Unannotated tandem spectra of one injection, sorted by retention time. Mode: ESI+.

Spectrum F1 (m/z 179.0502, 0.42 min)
77.0079;225 | 79.0236;78 | 89.0089;25 | 90.0181;69 | 91.0257;104 | 94.0130;701 | 95.0201;119 | 103.0263;154 | 104.0315;21 | 105.0177;177 | 105.0435;84 | 107.0222;78 | 108.0290;34 | 109.0382;1000 | 110.0417;46 | 118.0159;149 | 119.0228;99 | 120.0307;29 | 132.0215;23 | 132.0570;20 | 133.0404;345 | 134.0464;74 | 135.0552;25 | 137.0359;641 | 138.0387;54 | 161.0392;29

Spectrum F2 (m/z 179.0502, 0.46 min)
77.0077;212 | 79.0237;63 | 89.0089;22 | 90.0170;56 | 91.0254;112 | 92.0318;20 | 94.0129;680 | 95.0200;114 | 103.0271;154 | 105.0176;161 | 105.0428;66 | 107.0220;49 | 108.0301;44 | 109.0382;1000 | 110.0414;53 | 115.0290;21 | 117.0326;21 | 118.0155;160 | 119.0230;74 | 120.0311;36 | 132.0200;40 | 132.0565;42 | 133.0403;342 | 134.0477;108 | 137.0360;553 | 138.0391;46 | 142.0420;27 | 160.0539;34 | 161.0382;35

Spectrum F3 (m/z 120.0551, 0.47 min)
77.0079;472 | 78.0119;31 | 80.0204;24 | 91.0255;502 | 92.0299;61 | 93.0407;21 | 95.0204;207 | 96.0245;22 | 102.0189;107 | 103.0268;1000 | 104.0294;119 | 105.0172;292 | 105.0418;41 | 117.0307;46 | 118.0380;109 | 120.0555;141

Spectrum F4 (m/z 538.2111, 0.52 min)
120.0549;30 | 133.0403;99 | 137.0359;264 | 150.0690;456 | 151.0724;56 | 161.0385;47 | 166.0652;27 | 179.0504;1000 | 180.0541;136 | 196.0785;559 | 197.0819;70

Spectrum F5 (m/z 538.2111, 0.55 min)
120.0550;33 | 133.0407;99 | 137.0359;242 | 150.0691;428 | 151.0723;52 | 161.0385;45 | 166.0652;34 | 179.0505;1000 | 180.0541;121 | 196.0785;510 | 197.0817;67

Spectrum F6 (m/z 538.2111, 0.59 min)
133.0408;106 | 137.0361;271 | 138.0399;25 | 150.0689;438 | 151.0719;52 | 161.0381;44 | 179.0505;1000 | 180.0540;119 | 196.0785;518 | 197.0818;66

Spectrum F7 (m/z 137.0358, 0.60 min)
65.0065;34 | 66.0150;71 | 77.0078;503 | 78.0144;45 | 79.0235;44 | 89.0092;22 | 91.0248;82 | 92.0311;39 | 93.0044;35 | 94.0129;1000 | 95.0192;193 | 103.0258;51 | 105.0182;226 | 106.0197;33 | 107.0205;40 | 109.0384;212 | 120.0340;23 | 137.0365;41

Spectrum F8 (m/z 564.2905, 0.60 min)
132.0785;7 | 136.0384;6 | 137.0362;6 | 150.0688;9 | 172.0758;15 | 173.1084;6 | 179.0510;22 | 196.0769;12 | 219.1179;13 | 220.1021;11 | 259.1303;11 | 275.1644;7 | 365.0987;7 | 414.2320;15 | 432.2439;275 | 433.2466;84 | 434.2475;9 | 546.2805;15 | 547.2816;6 | 562.2752;11 | 564.2902;1000

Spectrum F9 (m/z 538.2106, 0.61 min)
133.0407;114 | 137.0360;246 | 138.0395;25 | 150.0687;453 | 151.0722;45 | 161.0386;47 | 179.0503;1000 | 180.0538;139 | 196.0784;522 | 197.0819;74

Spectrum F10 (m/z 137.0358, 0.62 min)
65.0068;53 | 66.0147;89 | 77.0080;411 | 78.0123;44 | 79.0225;33 | 80.0200;24 | 89.0109;27 | 91.0253;147 | 92.0294;29 | 94.0129;1000 | 95.0210;205 | 96.0221;26 | 103.0269;55 | 105.0179;257 | 107.0225;72 | 108.0294;45 | 109.0379;186 | 110.0407;23 | 120.0310;31 | 137.0330;26

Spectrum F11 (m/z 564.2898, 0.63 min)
150.0686;6 | 172.0767;17 | 179.0505;16 | 196.0789;8 | 219.1166;7 | 220.1027;7 | 259.1294;13 | 275.1624;6 | 365.0978;6 | 414.2321;13 | 432.2439;273 | 433.2477;79 | 434.2502;11 | 546.2793;16 | 547.2836;6 | 562.2732;8 | 564.2900;1000

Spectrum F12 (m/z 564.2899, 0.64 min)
150.0690;8 | 172.0768;17 | 179.0506;13 | 196.0781;9 | 220.1009;7 | 259.1316;12 | 275.1653;5 | 301.1786;6 | 389.2010;5 | 414.2340;15 | 415.2341;5 | 432.2437;257 | 433.2468;77 | 434.2498;10 | 546.2806;15 | 547.2828;6 | 562.2745;8 | 564.2900;1000

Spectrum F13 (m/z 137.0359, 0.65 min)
65.0055;60 | 66.0137;90 | 77.0078;579 | 78.0112;33 | 79.0232;54 | 89.0080;26 | 91.0254;165 | 91.9971;20 | 92.0334;53 | 93.0054;27 | 94.0128;1000 | 95.0202;274 | 103.0267;101 | 104.0301;32 | 105.0176;320 | 105.0405;37 | 107.0228;62 | 108.0289;37 | 109.0383;218 | 121.0332;20 | 122.0093;22 | 135.0561;27 | 137.0321;30

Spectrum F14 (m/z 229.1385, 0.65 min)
70.0332;352 | 71.0365;21 | 72.0492;89 | 79.0234;36 | 84.0503;32 | 84.9989;271 | 86.0670;764 | 91.0249;84 | 93.0409;34 | 95.0558;21 | 97.0382;23 | 105.0423;53 | 107.0589;63 | 110.0431;22 | 116.0448;1000 | 117.0462;80 | 119.0615;39 | 121.0387;60 | 135.0572;60 | 137.0374;28 | 137.0723;24 | 144.0779;21 | 145.0428;25 | 147.0580;23 | 163.0533;56 | 165.0709;21 | 169.0858;22

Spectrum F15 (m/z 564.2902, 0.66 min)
172.0770;18 | 179.0506;13 | 196.0784;7 | 259.1304;17 | 275.1627;7 | 289.1788;6 | 301.1796;8 | 414.2329;16 | 432.2440;302 | 433.2466;87 | 434.2502;12 | 546.2791;15 | 547.2841;8 | 562.2753;10 | 564.2899;1000

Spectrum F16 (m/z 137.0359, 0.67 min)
65.0057;59 | 66.0143;104 | 77.0077;494 | 78.0136;56 | 79.0240;90 | 91.0255;349 | 91.9955;23 | 92.0300;44 | 93.0058;24 | 94.0130;1000 | 95.0201;344 | 96.0254;32 | 103.0273;200 | 104.0304;42 | 105.0178;421 | 105.0419;94 | 106.0217;32 | 106.0470;21 | 107.0239;56 | 108.0296;63 | 109.0378;206 | 119.0211;32 | 120.0313;65 | 135.0565;21 | 137.0362;49

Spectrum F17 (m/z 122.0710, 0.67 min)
77.0079;561 | 78.0117;49 | 79.0239;373 | 80.0279;29 | 95.0208;249 | 96.0245;20 | 103.0270;700 | 104.0299;80 | 105.0172;391 | 105.0426;1000 | 106.0230;27 | 106.0464;122

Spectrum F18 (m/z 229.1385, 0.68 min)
69.0377;63 | 70.0333;393 | 71.0350;31 | 72.0488;106 | 74.0281;26 | 81.0385;22 | 84.9989;236 | 86.0670;791 | 87.0711;41 | 91.0264;38 | 93.0422;31 | 105.0435;60 | 107.0594;61 | 109.0754;23 | 116.0446;1000 | 117.0437;29 | 119.0595;47 | 121.0395;34 | 125.0337;24 | 135.0561;61 | 147.0574;31 | 163.0531;39 | 181.0665;21 | 229.1382;30

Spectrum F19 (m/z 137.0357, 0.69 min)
65.0072;45 | 66.0141;79 | 77.0082;565 | 78.0124;65 | 79.0240;145 | 89.0094;36 | 91.0256;486 | 91.9970;47 | 92.0308;131 | 93.0062;25 | 94.0127;1000 | 95.0207;313 | 103.0266;268 | 104.0301;65 | 105.0175;321 | 105.0422;136 | 106.0432;30 | 107.0218;83 | 108.0299;85 | 109.0374;218 | 119.0219;42 | 120.0297;64 | 121.0046;24 | 135.0573;85 | 137.0367;21

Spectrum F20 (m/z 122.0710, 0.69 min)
77.0079;646 | 78.0119;34 | 79.0240;420 | 80.0274;32 | 95.0206;252 | 96.0233;24 | 103.0268;776 | 104.0306;106 | 105.0178;375 | 105.0427;1000 | 106.0194;29 | 106.0461;121

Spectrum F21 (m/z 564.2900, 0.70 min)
137.0362;12 | 150.0683;11 | 172.0768;19 | 179.0504;40 | 196.0771;22 | 220.1020;8 | 259.1303;16 | 365.0990;12 | 366.1006;7 | 389.2013;7 | 414.2331;16 | 430.2265;7 | 432.2437;319 | 433.2457;82 | 434.2489;10 | 546.2805;16 | 547.2809;7 | 562.2750;26 | 564.2900;1000

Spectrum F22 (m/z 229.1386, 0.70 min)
69.0381;30 | 70.0337;319 | 72.0493;78 | 84.0500;29 | 84.9990;204 | 86.0671;695 | 91.0256;21 | 93.0423;38 | 105.0432;28 | 107.0582;30 | 116.0446;1000 | 117.0465;62 | 119.0599;21 | 135.0558;33 | 142.0625;25 | 147.0571;31 | 149.0373;21

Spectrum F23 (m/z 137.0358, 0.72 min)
65.0076;37 | 66.0145;114 | 77.0077;607 | 78.0139;52 | 79.0245;138 | 80.0291;31 | 91.0251;481 | 92.0310;93 | 93.0039;24 | 94.0128;1000 | 95.0200;247 | 96.0249;21 | 102.0196;31 | 103.0264;218 | 104.0305;51 | 105.0173;351 | 105.0430;111 | 106.0177;42 | 107.0223;72 | 108.0292;73 | 109.0377;214 | 119.0233;66 | 120.0313;59 | 135.0576;31 | 137.0362;70

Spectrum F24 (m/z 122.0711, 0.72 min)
77.0077;595 | 78.0123;58 | 79.0236;391 | 80.0278;37 | 95.0210;250 | 96.0254;23 | 102.0186;33 | 103.0269;800 | 104.0316;96 | 105.0175;333 | 105.0427;1000 | 106.0213;40 | 106.0464;98

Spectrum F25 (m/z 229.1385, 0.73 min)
69.0378;21 | 70.0336;267 | 71.0374;22 | 72.0502;37 | 84.9989;158 | 86.0669;587 | 87.0708;30 | 91.0238;25 | 93.0406;38 | 105.0437;36 | 107.0596;29 | 116.0448;1000 | 117.0466;46 | 119.0608;70 | 135.0571;32 | 163.0550;20

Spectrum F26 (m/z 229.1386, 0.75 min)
69.0381;39 | 70.0336;358 | 72.0494;67 | 84.9990;108 | 86.0669;605 | 91.0257;21 | 93.0401;29 | 105.0414;22 | 107.0600;29 | 116.0444;1000 | 117.0462;37 | 119.0592;28 | 121.0384;28 | 135.0564;47 | 229.1376;25

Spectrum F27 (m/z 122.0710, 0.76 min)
77.0080;522 | 78.0112;50 | 79.0243;346 | 80.0269;26 | 95.0208;219 | 103.0272;711 | 104.0310;100 | 105.0178;344 | 105.0428;1000 | 106.0203;34 | 106.0463;139

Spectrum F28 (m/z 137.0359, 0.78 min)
65.0063;80 | 66.0143;78 | 77.0079;582 | 78.0146;56 | 79.0233;142 | 91.0255;324 | 91.9976;30 | 92.0299;63 | 94.0128;1000 | 95.0197;272 | 96.0240;20 | 103.0268;165 | 104.0297;46 | 105.0173;317 | 105.0414;102 | 106.0207;28 | 107.0222;55 | 108.0289;58 | 109.0380;199 | 119.0234;67 | 120.0315;48 | 135.0563;52 | 137.0339;28

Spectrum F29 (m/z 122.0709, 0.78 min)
77.0080;549 | 78.0123;43 | 79.0238;375 | 80.0264;77 | 91.0240;41 | 95.0198;244 | 103.0271;531 | 104.0314;45 | 105.0173;401 | 105.0425;1000 | 106.0453;98

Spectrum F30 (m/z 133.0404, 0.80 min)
62.9904;24 | 63.9960;27 | 77.0080;590 | 78.0118;58 | 79.0242;234 | 80.0265;20 | 89.0095;1000 | 90.0167;751 | 91.0254;567 | 91.9967;135 | 92.0318;83 | 94.0137;40 | 95.0201;320 | 102.0186;85 | 103.0265;483 | 104.0324;53 | 105.0172;269 | 105.0427;163 | 106.0446;23 | 107.0235;45 | 108.0297;46 | 115.0282;31 | 117.0091;31 | 118.0148;538 | 119.0210;151 | 120.0306;129 | 121.0381;39 | 129.0226;21 | 131.0246;33 | 133.0392;70

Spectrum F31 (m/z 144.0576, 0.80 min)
77.0081;29 | 86.0670;17 | 89.0099;33 | 90.0174;69 | 91.0252;234 | 95.0213;18 | 103.0257;40 | 105.0191;29 | 115.0282;833 | 116.0333;156 | 117.0336;488 | 118.0404;68 | 126.0229;21 | 127.0300;133 | 128.0280;117 | 129.0290;33 | 142.0414;136 | 144.0573;1000

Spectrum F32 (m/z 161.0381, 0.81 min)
77.0074;38 | 89.0100;49 | 90.0170;97 | 91.0250;67 | 95.0210;25 | 103.0264;63 | 105.0418;24 | 115.0279;213 | 116.0340;35 | 117.0431;219 | 118.0154;215 | 118.0423;22 | 127.0297;55 | 128.0247;28 | 129.0305;22 | 133.0404;157 | 142.0414;38 | 143.0497;436 | 144.0576;1000 | 145.0421;43 | 145.0603;84 | 155.0386;136 | 161.0389;22

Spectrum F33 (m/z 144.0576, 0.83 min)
77.0090;27 | 86.0675;20 | 89.0091;71 | 90.0179;37 | 91.0253;288 | 92.0280;18 | 95.0205;20 | 102.0182;18 | 103.0263;45 | 105.0177;24 | 115.0281;786 | 116.0336;157 | 117.0333;528 | 118.0389;80 | 127.0297;152 | 128.0262;140 | 129.0311;79 | 141.0323;21 | 142.0419;148 | 144.0573;1000

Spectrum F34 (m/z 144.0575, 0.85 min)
77.0075;29 | 89.0098;53 | 90.0171;60 | 91.0255;306 | 102.0181;22 | 103.0268;78 | 104.0228;21 | 105.0174;29 | 115.0282;750 | 116.0337;158 | 117.0329;532 | 118.0392;54 | 126.0208;31 | 127.0300;161 | 128.0265;100 | 129.0315;54 | 142.0425;168 | 144.0574;1000

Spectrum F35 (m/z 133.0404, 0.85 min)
62.9894;31 | 65.0056;21 | 74.9919;55 | 77.0084;666 | 78.0149;112 | 79.0233;260 | 86.0673;32 | 89.0096;968 | 90.0168;733 | 91.0249;1000 | 91.9965;129 | 92.0319;52 | 93.0368;26 | 94.0123;35 | 95.0210;333 | 96.0261;26 | 102.0191;128 | 103.0269;628 | 104.0315;30 | 105.0164;378 | 105.0426;311 | 106.0422;25 | 107.0223;73 | 108.0288;65 | 109.0349;22 | 115.0297;32 | 117.0319;45 | 118.0153;530 | 119.0240;119 | 120.0315;134 | 130.0395;37 | 133.0407;124

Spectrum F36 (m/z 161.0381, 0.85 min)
77.0082;29 | 89.0097;31 | 90.0168;51 | 91.0251;66 | 103.0267;51 | 105.0176;23 | 115.0284;179 | 116.0272;27 | 117.0429;207 | 118.0157;102 | 118.0402;32 | 127.0293;57 | 128.0259;33 | 133.0404;79 | 142.0426;36 | 143.0498;383 | 144.0577;1000 | 145.0413;41 | 145.0604;74 | 155.0385;134

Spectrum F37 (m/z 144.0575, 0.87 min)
77.0079;36 | 89.0097;64 | 90.0175;45 | 91.0254;289 | 92.0294;29 | 95.0211;15 | 102.0179;23 | 103.0263;55 | 104.0233;16 | 105.0187;23 | 115.0284;749 | 116.0334;140 | 117.0325;509 | 118.0395;64 | 126.0223;21 | 127.0291;140 | 128.0262;114 | 129.0303;59 | 142.0420;157 | 144.0575;1000

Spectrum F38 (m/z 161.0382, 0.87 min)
89.0096;23 | 90.0183;35 | 91.0256;59 | 103.0274;32 | 115.0280;179 | 116.0331;38 | 117.0428;210 | 118.0156;72 | 118.0385;26 | 127.0296;53 | 128.0254;32 | 133.0402;56 | 142.0421;28 | 143.0498;422 | 144.0576;1000 | 145.0425;31 | 145.0614;94 | 155.0379;115

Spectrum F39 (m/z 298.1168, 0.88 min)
91.0249;25 | 93.0420;24 | 94.0135;26 | 103.0110;54 | 105.0423;64 | 109.0381;182 | 119.0609;28 | 121.0392;97 | 131.0599;30 | 133.0406;394 | 134.0424;33 | 135.0562;202 | 136.0382;945 | 137.0361;1000 | 138.0392;79 | 143.0606;23 | 145.0773;27 | 147.0552;29 | 149.0603;115 | 150.0688;139 | 151.0529;47 | 159.0953;30 | 160.0555;35 | 161.0378;138 | 161.0745;68 | 162.0701;182 | 164.0853;36 | 179.0505;241 | 180.0538;34 | 187.0912;46 | 189.0696;24 | 206.0997;142 | 216.0867;62 | 252.1084;453 | 253.1124;52 | 298.1152;54

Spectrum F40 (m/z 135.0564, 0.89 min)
65.0060;59 | 66.0128;38 | 77.0087;642 | 78.0156;73 | 79.0236;313 | 80.0285;29 | 89.0096;165 | 90.0169;85 | 91.0255;1000 | 91.9969;96 | 92.0312;157 | 94.0123;315 | 95.0207;313 | 96.0255;35 | 102.0189;68 | 103.0266;725 | 104.0327;97 | 105.0173;389 | 105.0419;400 | 106.0211;40 | 106.0451;24 | 107.0232;55 | 108.0312;73 | 109.0369;38 | 118.0163;60 | 119.0232;246 | 120.0311;266 | 133.0399;20 | 135.0560;153

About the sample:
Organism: Cortinarius cacaocolor
MS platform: impact HD
This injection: material: mushroom fruiting body tissue; extract: methanol; setting: wild collected, mushroom festival, rural
Project: Mount Pisgah Mushrooms 2019 Samples
Tags: Mushrooms, Mount Pisgah
